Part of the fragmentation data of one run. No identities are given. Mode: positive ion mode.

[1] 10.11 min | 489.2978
293.1523 / 100
489.2957 / 71
294.1530 / 13
216.1123 / 9
201.0895 / 9
423.1269 / 8
487.3751 / 8
204.1012 / 7
210.1113 / 7
205.1182 / 6

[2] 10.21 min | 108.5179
87.0038 / 100
97.0107 / 74
106.0141 / 39
90.9481 / 27
81.9392 / 21
99.9536 / 21
92.9528 / 20
57.9347 / 18
72.9375 / 15
96.0106 / 13

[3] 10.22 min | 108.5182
97.0093 / 100
87.0046 / 67
106.0152 / 56
96.0088 / 46
72.9322 / 28
57.9343 / 26
90.9476 / 24
91.0566 / 22
97.0223 / 17
93.0562 / 11

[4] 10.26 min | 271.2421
109.1012 / 100
271.2451 / 87
95.0858 / 66
107.0851 / 64
119.0857 / 61
105.0710 / 56
147.1164 / 54
133.1022 / 50
161.1319 / 49
145.1018 / 47

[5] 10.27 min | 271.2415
271.2440 / 100
133.1010 / 81
105.0695 / 73
95.0853 / 72
107.0858 / 68
119.0850 / 62
161.1317 / 51
159.1185 / 49
81.0699 / 47
145.1011 / 47

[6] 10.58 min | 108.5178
87.0040 / 100
97.0096 / 72
96.0114 / 61
74.9976 / 32
57.9344 / 30
71.9393 / 28
90.9465 / 24
93.9214 / 19
93.0584 / 18
106.0124 / 17

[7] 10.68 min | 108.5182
87.0045 / 100
97.0092 / 54
90.9486 / 46
99.9466 / 33
71.9298 / 21
107.0107 / 20
93.0595 / 16
106.9618 / 15
86.9780 / 11
93.9552 / 11

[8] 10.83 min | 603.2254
603.2237 / 100
499.2122 / 38
527.2070 / 34
498.2035 / 24
528.2155 / 15
500.2256 / 11
529.1989 / 8
544.2201 / 7
544.2043 / 7
526.1992 / 5

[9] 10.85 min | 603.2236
603.2256 / 100
527.2077 / 31
498.2096 / 30
499.2101 / 24
528.2201 / 11
528.2096 / 10
500.2138 / 9
500.2269 / 8
544.2149 / 7
543.2060 / 6

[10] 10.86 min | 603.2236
603.2245 / 100
527.2075 / 39
499.2155 / 36
498.2048 / 27
500.2274 / 13
528.2204 / 9
528.2072 / 8
544.2175 / 6
529.1840 / 6
529.2089 / 5

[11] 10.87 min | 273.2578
95.0849 / 100
107.0852 / 95
273.2552 / 63
123.1170 / 61
133.1020 / 57
109.1020 / 56
81.0707 / 50
180.0822 / 44
121.1014 / 43
93.0701 / 42

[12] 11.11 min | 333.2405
95.0850 / 100
91.0542 / 81
105.0698 / 80
119.0854 / 63
107.0848 / 58
93.0694 / 57
333.2390 / 51
121.0988 / 46
120.0941 / 44
67.0537 / 41

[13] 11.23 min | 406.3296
406.3264 / 100
360.3308 / 54
44.9668 / 23
190.1927 / 22
109.1055 / 21
195.8566 / 15
203.0304 / 15
281.0329 / 14
360.2850 / 14
361.3234 / 12

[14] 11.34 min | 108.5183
97.0129 / 100
68.0488 / 37
53.0394 / 28
87.0036 / 21
97.1343 / 15
93.9558 / 12
96.0095 / 12
98.0078 / 10
106.9642 / 8

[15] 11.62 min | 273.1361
180.0811 / 100
167.0703 / 42
181.0868 / 33
168.0769 / 24
273.1359 / 23
106.0667 / 13
178.8411 / 11
104.0717 / 10
182.0860 / 8
79.0580 / 7

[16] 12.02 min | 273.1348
180.0810 / 100
181.0856 / 31
167.0723 / 30
273.1334 / 22
168.0800 / 7
155.0781 / 7
106.0654 / 6
113.9796 / 5
129.0663 / 5
241.2439 / 5

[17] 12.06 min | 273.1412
180.0827 / 100
181.0854 / 39
167.0732 / 35
273.1415 / 25
168.0801 / 12
140.0547 / 8
106.0689 / 7
107.0770 / 7
182.0910 / 6
147.1132 / 6

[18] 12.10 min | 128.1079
128.1064 / 100
53.0015 / 64
92.0531 / 55
58.0636 / 51
88.0505 / 38
96.0445 / 38
93.0575 / 36
70.0666 / 32
60.0460 / 30
94.0581 / 30

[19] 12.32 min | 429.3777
165.0910 / 100
429.3770 / 27
177.0910 / 22
163.1112 / 16
191.1054 / 13
219.1414 / 11
166.0918 / 8
57.0688 / 8
233.1623 / 6
149.0941 / 6

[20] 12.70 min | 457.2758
457.2810 / 100
313.1752 / 4
313.1588 / 3
111.1154 / 3
455.1372 / 2
362.7498 / 2
314.1914 / 2
440.9691 / 2
151.9210 / 1
162.0655 / 1

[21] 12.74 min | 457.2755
457.2803 / 100
89.0601 / 3
313.1625 / 3
314.1657 / 2
111.1185 / 1
212.0141 / 1
408.7639 / 1
132.8617 / 1
165.1327 / 1
219.1083 / 1

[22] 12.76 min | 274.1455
274.1454 / 100
169.0884 / 30
180.0817 / 20
168.0821 / 19
183.0909 / 16
197.1079 / 15
167.0724 / 13
181.0843 / 11
182.0988 / 10
86.0727 / 10

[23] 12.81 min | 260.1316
260.1306 / 100
183.0918 / 85
167.0729 / 40
183.1031 / 24
258.2730 / 10
156.0783 / 10
130.0908 / 9
92.0524 / 9
181.0750 / 8
166.0635 / 8

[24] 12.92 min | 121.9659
54.0328 / 100
100.9463 / 100
64.9270 / 91
62.9311 / 88
95.0514 / 76
107.0722 / 67
66.0323 / 58
95.0848 / 58
98.9512 / 58
105.0699 / 58

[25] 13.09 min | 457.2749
457.2762 / 100
290.9664 / 2
221.0296 / 1
313.1428 / 1
314.9901 / 1
358.0949 / 1
384.0619 / 1
427.7954 / 1

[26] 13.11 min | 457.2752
457.2756 / 100
369.2495 / 6
160.8432 / 2
313.1676 / 2
360.7646 / 2
202.0537 / 2
205.1469 / 2
387.4521 / 1

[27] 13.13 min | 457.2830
457.2791 / 100
440.7802 / 3
197.1219 / 3
313.1735 / 3
401.2074 / 2
453.0727 / 2
314.1636 / 2
453.1534 / 2
455.1597 / 2
321.8152 / 2

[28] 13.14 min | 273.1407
167.0738 / 100
180.0799 / 91
169.0894 / 80
273.1370 / 71
183.0964 / 59
181.0798 / 44
257.1212 / 40
168.0794 / 39
106.0694 / 32
107.0711 / 25

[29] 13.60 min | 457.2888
457.2864 / 100
313.1594 / 19
185.1136 / 3
440.3317 / 3
50.0118 / 3
443.7412 / 3
451.2797 / 3

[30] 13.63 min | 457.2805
457.2770 / 100
250.9165 / 12
409.7193 / 5
313.1722 / 5
454.6556 / 5
197.0087 / 4
307.1504 / 3
89.0579 / 3
443.7908 / 3
238.9232 / 2

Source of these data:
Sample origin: Dictyotales
Acquired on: UHPLC-ESI-MS qTof
Study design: Metabolomic profiles of a worldwide collection of brown algae of the order Dictyotales were acquired to link chemistry to phylogeny and environment. Runs are individual algal specimens plus methanol blanks.
Preparation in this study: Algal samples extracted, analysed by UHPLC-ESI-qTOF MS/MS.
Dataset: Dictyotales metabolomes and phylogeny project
